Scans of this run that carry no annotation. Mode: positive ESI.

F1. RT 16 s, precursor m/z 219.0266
{"ions": [[82.9450, 100], [90.9766, 24], [159.0504, 14], [177.0611, 13], [116.9858, 6], [98.9755, 4], [80.9481, 4], [62.9821, 3], [162.0502, 3], [172.9520, 3], [134.9963, 2], [86.9929, 1], [85.0284, 1]]}

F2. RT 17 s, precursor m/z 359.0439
{"ions": [[359.0437, 100], [269.0481, 58], [199.9903, 20], [287.0586, 18], [204.0243, 14], [301.0378, 14], [132.0032, 9], [62.9821, 9], [255.0326, 9], [257.0481, 8], [315.0531, 5], [138.0524, 5], [146.0186, 5], [134.0188, 5], [226.0057, 4], [160.0342, 3], [189.0608, 3], [175.0450, 2], [270.0510, 2], [80.9480, 2], [271.0637, 2], [283.0265, 2]]}

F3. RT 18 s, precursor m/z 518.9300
{"ions": [[403.0074, 100], [460.9676, 27], [80.9480, 14], [404.0081, 5], [82.9450, 4], [112.8959, 3], [275.0506, 3], [64.0744, 2], [59.9534, 2]]}

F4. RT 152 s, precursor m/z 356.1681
{"ions": [[356.1697, 100], [239.9181, 3], [152.4496, 3], [52.1228, 2]]}

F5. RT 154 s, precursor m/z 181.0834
{"ions": [[56.9652, 100], [116.9722, 61], [116.0016, 49], [97.9913, 33], [134.0124, 28], [140.0680, 25], [135.0071, 11], [140.9507, 10], [148.9615, 9], [134.9960, 8], [139.9884, 7], [181.0845, 6], [98.9867, 5], [98.9945, 5], [98.9614, 5], [53.9615, 4], [82.9456, 4]]}

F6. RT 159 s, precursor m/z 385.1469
{"ions": [[385.1467, 100], [220.1333, 35], [221.1289, 7], [78.9266, 5]]}

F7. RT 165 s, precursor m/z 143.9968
{"ions": [[84.9597, 100], [122.0191, 92], [120.0234, 84], [97.0075, 25], [102.9701, 25], [120.9805, 11], [79.0178, 6], [60.9579, 6], [78.9972, 6], [121.0267, 4], [102.0128, 4], [56.9652, 2], [121.9659, 2], [60.9867, 1]]}

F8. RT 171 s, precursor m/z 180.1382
{"ions": [[56.9652, 100], [180.1380, 34], [97.9912, 33], [116.0018, 33], [134.0121, 18], [116.9719, 12], [140.0678, 4], [139.9876, 4], [166.0776, 2], [72.9374, 1], [152.0228, 1], [123.0678, 1], [171.9779, 1], [113.9639, 1]]}

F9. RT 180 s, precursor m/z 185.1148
{"ions": [[84.9597, 100], [185.1148, 80], [102.9701, 21], [162.0070, 18], [143.9968, 14], [120.9807, 7], [134.0122, 4], [125.9865, 3], [67.0545, 3], [90.0512, 3], [57.0034, 3], [63.9041, 3]]}

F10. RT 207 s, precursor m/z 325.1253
{"ions": [[325.1258, 100], [90.9462, 5], [85.9309, 5], [60.0486, 4]]}

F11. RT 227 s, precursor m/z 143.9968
{"ions": [[122.0190, 100], [84.9597, 75], [120.0235, 52], [97.0075, 22], [102.9700, 16], [79.0179, 11], [88.0230, 8], [60.9580, 7], [120.9807, 7], [78.9971, 5], [121.9659, 4], [56.9651, 2], [102.0132, 2], [98.0964, 2], [134.0123, 2], [104.0084, 1], [121.0266, 1], [91.0283, 1], [70.0130, 1], [87.8832, 1]]}

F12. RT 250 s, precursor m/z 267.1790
{"ions": [[267.1783, 100], [83.0217, 19], [207.1472, 19], [208.1505, 3], [225.1116, 3], [194.0220, 3]]}

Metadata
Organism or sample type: Homo sapiens
Mass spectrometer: Q Exactive
Method: C18 positive mode Q Exactive
Clinical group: healthy baseline
Time: Visit1
Extract: methanol-water (4:1)
Material: blood plasma
Sampling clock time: 8:05
Dataset: ONR Primary - Human-Plasma
